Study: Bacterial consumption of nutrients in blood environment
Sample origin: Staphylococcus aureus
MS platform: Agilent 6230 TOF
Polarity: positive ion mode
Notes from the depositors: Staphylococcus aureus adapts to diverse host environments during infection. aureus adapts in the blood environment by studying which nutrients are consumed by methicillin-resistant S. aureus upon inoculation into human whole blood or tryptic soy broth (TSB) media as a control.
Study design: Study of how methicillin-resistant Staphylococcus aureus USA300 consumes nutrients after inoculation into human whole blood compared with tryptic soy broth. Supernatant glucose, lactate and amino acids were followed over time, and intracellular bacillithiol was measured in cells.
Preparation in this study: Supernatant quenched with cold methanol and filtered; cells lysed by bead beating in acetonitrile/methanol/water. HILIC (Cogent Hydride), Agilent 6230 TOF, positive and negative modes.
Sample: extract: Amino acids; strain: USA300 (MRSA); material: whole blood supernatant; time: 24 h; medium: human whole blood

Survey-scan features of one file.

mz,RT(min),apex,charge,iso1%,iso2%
392.287,0.15,7.4e3,-,-,-
381.200,0.20,7.5e3,-,-,-
413.309,0.23,1.2e4,-,-,-
466.344,0.23,8.5e3,-,-,-
270.114,0.25,7.2e3,-,-,-
286.274,0.28,7.6e3,-,-,-
151.102,0.30,1.2e4,-,-,-
260.172,0.30,7.5e3,-,-,-
486.274,0.33,6.8e3,-,-,-
260.170,0.35,7.3e3,-,-,-
263.184,0.35,7.0e3,-,-,-
452.386,0.38,7.1e3,-,-,-
270.112,0.40,7.6e3,-,-,-
539.369,0.42,1.1e4,-,-,-
151.097,0.42,1.1e4,-,-,-
497.262,0.43,7.3e3,-,-,-
431.228,0.43,6.5e3,-,-,-
425.210,0.43,6.4e3,-,-,-
483.287,0.48,6.8e3,-,-,-
422.305,0.50,8.6e3,-,-,-
534.434,0.50,7.8e3,-,-,-
174.145,0.52,8.2e3,-,-,-
336.247,0.53,6.7e3,-,-,-
174.087,0.53,6.7e3,-,-,-
142.110,0.55,7.4e3,-,-,-
263.186,0.55,7.1e3,-,-,-
369.275,0.57,9.8e3,-,-,-
356.127,0.57,6.6e3,-,-,-
151.098,0.58,1.2e4,-,-,-
460.323,0.58,8.4e3,-,-,-
151.127,0.58,7.2e3,-,-,-
408.347,0.60,1.1e4,-,-,-
280.164,0.60,9.1e3,-,-,-
452.382,0.62,7.1e3,-,-,-
125.089,0.65,7.2e3,-,-,-
364.329,0.65,6.5e3,-,-,-
399.250,0.67,1.9e4,-,-,-
164.091,0.67,1.4e4,-,-,-
232.990,0.72,7.2e3,-,-,-
438.030,0.73,1.8e4,-,-,-
228.033,0.73,9.4e3,-,-,-
248.963,0.73,9.2e3,-,-,-
223.080,0.75,2.2e4,-,-,-
433.075,0.75,1.6e4,-,-,-
454.005,0.75,1.2e4,-,-,-
466.336,0.75,8.6e3,-,-,-
244.009,0.77,7.3e3,-,-,-
490.235,0.78,8.5e3,-,-,-
881.279,0.78,8.5e3,-,-,-
460.310,0.78,6.3e3,-,-,-
339.214,0.80,8.0e3,-,-,-
350.151,0.80,7.9e3,-,-,-
488.368,0.80,7.7e3,-,-,-
249.058,0.80,6.9e3,-,-,-
408.182,0.82,1.1e4,-,-,-
104.073,0.83,1.2e4,-,-,-
881.365,0.85,1.4e4,-,-,-
397.225,0.85,9.1e3,-,-,-
512.281,0.85,6.9e3,-,-,-
492.325,0.87,1.6e4,1,41,-
535.355,0.87,1.5e4,-,-,-
661.316,0.87,6.5e3,-,-,-
538.342,0.88,3.7e4,1,37,28
666.689,0.88,1.6e4,1,49,-
448.334,0.88,1.1e4,-,-,-
644.552,0.88,1.1e4,-,-,-
607.347,0.88,1.1e4,-,-,-
151.116,0.88,1.0e4,-,-,-
608.379,0.88,8.1e3,-,-,-
135.107,0.90,2.5e4,-,-,-
496.308,0.90,2.0e4,-,-,-
416.317,0.90,1.7e4,-,-,-
478.299,0.90,1.6e4,1,45,-
144.121,0.90,1.6e4,-,-,-
179.161,0.90,1.5e4,-,-,-
71.050,0.90,1.3e4,-,-,-
596.378,0.90,9.2e3,-,-,-
497.295,0.90,8.5e3,-,-,-
53.003,0.90,8.2e3,-,-,-
827.214,0.90,7.1e3,-,-,-
173.083,0.92,2.6e4,-,-,-
93.091,0.92,1.8e4,-,-,-
55.052,0.92,1.7e4,-,-,-
165.147,0.92,1.7e4,-,-,-
406.329,0.92,8.4e3,-,-,-
149.122,0.93,2.1e4,-,-,-
701.336,0.93,1.1e4,-,-,-
200.187,0.93,8.3e3,-,-,-
611.488,0.97,3.2e4,-,-,-
600.477,0.97,2.2e4,-,-,-
608.477,0.97,2.1e4,-,-,-
601.478,0.98,3.7e4,1,60,-
567.457,0.98,3.7e4,1,50,-
503.402,0.98,3.6e4,-,-,-
607.452,0.98,3.0e4,-,-,-
482.388,0.98,3.0e4,-,-,-
587.437,0.98,3.0e4,-,-,-
609.472,0.98,2.9e4,-,-,-
511.396,0.98,2.8e4,-,-,-
261.205,0.98,2.7e4,-,-,-
113.132,0.98,2.7e4,-,-,-
484.395,0.98,2.6e4,-,-,-
510.401,0.98,2.4e4,-,-,-
570.464,0.98,2.1e4,-,-,-
554.441,0.98,2.0e4,-,-,-
548.399,0.98,1.7e4,-,-,-
359.316,0.98,1.7e4,-,-,-
405.370,0.98,1.6e4,-,-,-
514.379,0.98,1.4e4,-,-,-
221.157,0.98,1.4e4,-,-,-
628.503,0.98,1.3e4,-,-,-
606.459,0.98,1.3e4,-,-,-
565.563,0.98,1.2e4,-,-,-
655.331,0.98,1.1e4,-,-,-
380.205,1.00,3.4e4,-,-,-
457.332,1.00,3.3e4,-,-,-
504.345,1.00,3.0e4,-,-,-
311.110,1.00,2.7e4,-,-,-
528.417,1.00,2.4e4,-,-,-
292.078,1.00,2.3e4,-,-,-
265.258,1.00,2.3e4,-,-,-
71.085,1.00,2.0e4,-,-,-
476.333,1.00,2.0e4,-,-,-
306.253,1.00,1.6e4,-,-,-
572.462,1.00,1.6e4,-,-,-
259.198,1.02,3.4e4,-,-,-
339.283,1.02,2.8e4,-,-,-
629.442,1.02,2.4e4,-,-,-
649.456,1.02,1.9e4,-,-,-
645.464,1.02,1.7e4,-,-,-
587.282,1.03,3.7e4,-,-,-
713.594,1.03,3.1e4,-,-,-
477.358,1.03,2.9e4,-,-,-
605.450,1.03,2.6e4,-,-,-
239.234,1.03,2.5e4,-,-,-
637.316,1.03,2.1e4,-,-,-
223.168,1.03,2.1e4,-,-,-
342.322,1.03,2.0e4,-,-,-
225.218,1.03,2.0e4,-,-,-
496.380,1.03,2.0e4,-,-,-
293.214,1.03,1.9e4,-,-,-
257.212,1.03,1.9e4,-,-,-
258.212,1.03,1.9e4,-,-,-
322.274,1.03,1.7e4,-,-,-
647.461,1.03,1.7e4,-,-,-
298.256,1.03,1.7e4,-,-,-
322.192,1.03,1.3e4,-,-,-
403.262,1.03,1.2e4,-,-,-
700.509,1.05,3.4e4,1,57,-
524.428,1.05,3.2e4,-,-,-
508.389,1.05,3.2e4,-,-,-
569.456,1.05,3.0e4,-,-,-
441.375,1.05,2.8e4,-,-,-
439.356,1.05,2.8e4,-,-,-
994.739,1.05,2.6e4,-,-,-
555.397,1.05,2.4e4,-,-,-
284.285,1.05,2.2e4,-,-,-
516.376,1.05,2.1e4,-,-,-
992.725,1.05,1.9e4,-,-,-
452.370,1.05,1.6e4,-,-,-
738.431,1.05,1.5e4,-,-,-
665.456,1.05,1.2e4,-,-,-
788.521,1.07,2.8e4,-,-,-
385.162,1.08,3.4e4,-,-,-
443.208,1.08,3.1e4,-,-,-
365.192,1.08,2.9e4,-,-,-
155.051,1.08,2.7e4,-,-,-
319.262,1.08,2.3e4,-,-,-
81.988,1.08,2.2e4,-,-,-
691.426,1.08,2.2e4,-,-,-
361.236,1.08,1.9e4,-,-,-
333.298,1.08,1.7e4,-,-,-
304.031,1.08,1.7e4,-,-,-
325.217,1.10,3.7e4,-,-,-
259.201,1.10,3.1e4,-,-,-
169.158,1.10,2.3e4,-,-,-
236.137,1.10,2.2e4,-,-,-
273.224,1.10,1.6e4,-,-,-
292.204,1.10,1.6e4,-,-,-
728.481,1.12,2.9e4,-,-,-
615.316,1.12,2.6e4,-,-,-
169.088,1.12,2.2e4,-,-,-
305.169,1.12,2.0e4,-,-,-
726.464,1.12,1.6e4,-,-,-
193.153,1.12,1.4e4,-,-,-
547.222,1.13,3.7e4,-,-,-
387.195,1.13,3.6e4,-,-,-
453.186,1.13,3.3e4,-,-,-
665.251,1.13,3.0e4,-,-,-
508.413,1.13,2.9e4,-,-,-
617.332,1.13,2.8e4,-,-,-
526.272,1.13,1.8e4,-,-,-
476.317,1.13,1.7e4,-,-,-
181.135,1.13,1.6e4,-,-,-
234.085,1.15,3.7e4,-,-,-
315.143,1.15,3.6e4,-,-,-
216.193,1.15,3.3e4,-,-,-
266.143,1.15,3.2e4,-,-,-
457.239,1.15,3.1e4,-,-,-
125.097,1.15,2.6e4,-,-,-
285.142,1.15,2.0e4,-,-,-
681.282,1.15,2.0e4,-,-,-
480.220,1.17,3.4e4,-,-,-
185.157,1.17,2.8e4,-,-,-
481.241,1.17,2.4e4,-,-,-
155.108,1.17,2.2e4,-,-,-
448.278,1.17,1.9e4,-,-,-
485.266,1.17,1.9e4,-,-,-
482.405,1.17,1.8e4,-,-,-
526.433,1.17,1.8e4,-,-,-
155.141,1.17,1.7e4,-,-,-
344.071,1.17,1.6e4,-,-,-
380.338,1.17,1.4e4,-,-,-
381.207,1.17,1.3e4,-,-,-
185.152,1.18,3.1e4,-,-,-
655.254,1.18,2.6e4,-,-,-
141.127,1.18,2.5e4,-,-,-
473.336,1.18,2.2e4,-,-,-
193.099,1.18,1.9e4,-,-,-
169.120,1.18,1.9e4,-,-,-
340.131,1.18,1.8e4,-,-,-
583.266,1.18,1.8e4,-,-,-
140.115,1.18,1.7e4,-,-,-
671.253,1.18,1.6e4,-,-,-
833.394,1.18,1.3e4,-,-,-
668.368,1.18,1.3e4,-,-,-
157.127,1.20,3.1e4,-,-,-
188.128,1.20,2.1e4,-,-,-
244.194,1.20,1.6e4,-,-,-
91.075,1.20,1.5e4,-,-,-
419.043,1.20,1.3e4,-,-,-
171.102,1.20,1.3e4,-,-,-
540.335,1.20,1.1e4,-,-,-
478.305,1.22,2.8e4,-,-,-
179.162,1.22,2.7e4,-,-,-
93.091,1.22,2.6e4,-,-,-
458.384,1.22,1.8e4,-,-,-
151.125,1.22,1.7e4,-,-,-
483.271,1.22,1.5e4,-,-,-
616.141,1.22,1.4e4,-,-,-
166.093,1.23,3.6e4,-,-,-
98.096,1.23,2.7e4,-,-,-
99.082,1.23,2.4e4,-,-,-
249.129,1.23,2.1e4,-,-,-
186.109,1.23,1.6e4,-,-,-
167.135,1.23,1.6e4,-,-,-
146.981,1.23,1.5e4,-,-,-
520.336,1.23,1.1e4,-,-,-
134.083,1.25,3.5e4,-,-,-
144.983,1.25,3.3e4,-,-,-
183.136,1.25,2.6e4,-,-,-
141.091,1.25,2.0e4,-,-,-
322.086,1.25,1.5e4,-,-,-
227.169,1.25,1.4e4,-,-,-
421.351,1.25,1.1e4,-,-,-
488.287,1.27,3.7e4,-,-,-
664.331,1.27,3.5e4,-,-,-
210.117,1.27,3.2e4,-,-,-
718.352,1.27,1.8e4,-,-,-
175.168,1.27,1.8e4,-,-,-
350.329,1.27,1.8e4,-,-,-
793.335,1.27,1.7e4,-,-,-
355.284,1.27,1.6e4,-,-,-
461.278,1.27,1.6e4,-,-,-
660.313,1.27,1.3e4,-,-,-
421.257,1.27,1.2e4,-,-,-
354.137,1.27,1.2e4,-,-,-
234.138,1.27,1.2e4,-,-,-
556.279,1.27,1.2e4,-,-,-
466.123,1.27,1.1e4,-,-,-
295.189,1.27,1.1e4,-,-,-
365.190,1.28,2.3e4,-,-,-
648.290,1.28,2.2e4,-,-,-
250.046,1.28,1.8e4,-,-,-
453.208,1.28,1.7e4,-,-,-
226.181,1.28,1.4e4,-,-,-
673.318,1.28,1.2e4,-,-,-
592.266,1.30,3.1e4,-,-,-
589.338,1.30,3.1e4,-,-,-
482.277,1.30,2.7e4,-,-,-
611.319,1.30,2.5e4,-,-,-
226.076,1.30,2.0e4,-,-,-
329.100,1.30,1.5e4,-,-,-
538.391,1.32,2.8e4,-,-,-
113.059,1.32,2.5e4,-,-,-
176.057,1.32,2.1e4,-,-,-
401.196,1.32,1.6e4,-,-,-
792.343,1.32,1.6e4,-,-,-
356.220,1.32,1.4e4,-,-,-
387.153,1.32,1.2e4,-,-,-
243.140,1.33,3.1e4,-,-,-
350.093,1.33,3.1e4,-,-,-
345.143,1.33,2.7e4,-,-,-
553.373,1.33,2.7e4,-,-,-
152.143,1.33,2.6e4,-,-,-
466.323,1.33,2.5e4,-,-,-
499.210,1.33,1.6e4,-,-,-
532.430,1.33,1.5e4,-,-,-
322.182,1.33,1.3e4,-,-,-
580.327,1.33,9.6e3,-,-,-
342.209,1.35,3.3e4,-,-,-
483.355,1.35,2.5e4,-,-,-
372.184,1.35,2.1e4,-,-,-
559.519,1.35,1.9e4,-,-,-
523.212,1.35,1.6e4,-,-,-
563.376,1.35,1.5e4,-,-,-
406.333,1.35,1.3e4,-,-,-
500.382,1.35,1.3e4,-,-,-
202.118,1.35,9.0e3,-,-,-
115.113,1.37,2.7e4,-,-,-
448.292,1.37,2.7e4,-,-,-
442.343,1.37,1.8e4,-,-,-
501.220,1.37,1.6e4,-,-,-
645.323,1.37,1.6e4,-,-,-
463.271,1.37,1.4e4,-,-,-
65.019,1.37,9.4e3,-,-,-
879.641,1.38,3.3e4,1,67,-
358.173,1.38,2.5e4,-,-,-
303.173,1.38,2.4e4,-,-,-
87.088,1.38,1.9e4,-,-,-
286.157,1.38,1.9e4,-,-,-
151.121,1.38,1.5e4,-,-,-
670.206,1.38,1.4e4,-,-,-
310.223,1.38,1.4e4,-,-,-
326.257,1.38,1.3e4,-,-,-
351.348,1.38,1.0e4,-,-,-
142.119,1.38,9.8e3,-,-,-
296.143,1.38,9.5e3,-,-,-
193.148,1.40,2.9e4,-,-,-
165.147,1.40,2.6e4,-,-,-
70.066,1.40,2.3e4,-,-,-
185.129,1.40,2.0e4,-,-,-
239.227,1.40,1.6e4,-,-,-
81.988,1.40,1.4e4,-,-,-
328.189,1.40,1.3e4,-,-,-
231.108,1.40,1.3e4,-,-,-
616.490,1.40,8.9e3,-,-,-
235.145,1.40,8.7e3,-,-,-
139.119,1.42,3.7e4,-,-,-
71.050,1.42,2.5e4,-,-,-
607.143,1.42,1.3e4,-,-,-
164.092,1.42,1.3e4,-,-,-
542.198,1.42,1.0e4,-,-,-
82.034,1.42,9.5e3,-,-,-
421.355,1.42,7.8e3,-,-,-
235.204,1.42,7.5e3,-,-,-
344.260,1.43,1.7e4,-,-,-
314.178,1.43,1.4e4,-,-,-
270.319,1.43,1.2e4,-,-,-
518.347,1.43,1.1e4,-,-,-
226.175,1.43,1.1e4,-,-,-
536.310,1.43,1.1e4,-,-,-
540.333,1.43,1.1e4,-,-,-
580.322,1.43,8.1e3,-,-,-
460.314,1.43,7.9e3,-,-,-
77.074,1.45,2.9e4,-,-,-
90.061,1.45,2.1e4,-,-,-
283.285,1.45,1.9e4,-,-,-
256.276,1.45,1.4e4,-,-,-
279.213,1.45,1.3e4,-,-,-
430.248,1.45,1.2e4,-,-,-
342.337,1.45,1.0e4,-,-,-
476.338,1.45,1.0e4,-,-,-
336.324,1.45,9.8e3,-,-,-
241.104,1.45,8.9e3,-,-,-
395.359,1.45,7.8e3,-,-,-
384.349,1.47,3.1e4,1,35,-
399.303,1.47,3.0e4,-,-,-
216.197,1.47,2.1e4,-,-,-
694.720,1.47,1.4e4,1,52,-
598.276,1.47,1.2e4,-,-,-
280.265,1.47,1.2e4,-,-,-
159.154,1.47,1.1e4,-,-,-
596.275,1.48,1.7e4,-,-,-
513.501,1.48,1.6e4,-,-,-
565.573,1.48,1.5e4,-,-,-
317.144,1.48,1.5e4,-,-,-
345.135,1.48,1.0e4,-,-,-
571.480,1.48,8.7e3,-,-,-
531.391,1.50,2.0e4,-,-,-
575.415,1.50,1.9e4,-,-,-
528.409,1.50,1.5e4,-,-,-
473.350,1.50,1.5e4,-,-,-
444.337,1.50,1.5e4,-,-,-
385.296,1.50,1.4e4,-,-,-
570.458,1.50,1.4e4,-,-,-
540.214,1.50,1.4e4,-,-,-
879.284,1.50,1.3e4,-,-,-
596.378,1.50,1.3e4,-,-,-
881.278,1.50,1.3e4,-,-,-
561.400,1.50,1.2e4,-,-,-
400.131,1.50,1.1e4,-,-,-
501.377,1.50,1.1e4,-,-,-
673.321,1.50,9.9e3,-,-,-
488.357,1.50,9.8e3,-,-,-
771.152,1.50,9.7e3,-,-,-
430.317,1.50,7.9e3,-,-,-
586.280,1.50,7.6e3,-,-,-
823.220,1.52,3.7e4,1,44,86
767.157,1.52,3.2e4,1,37,92
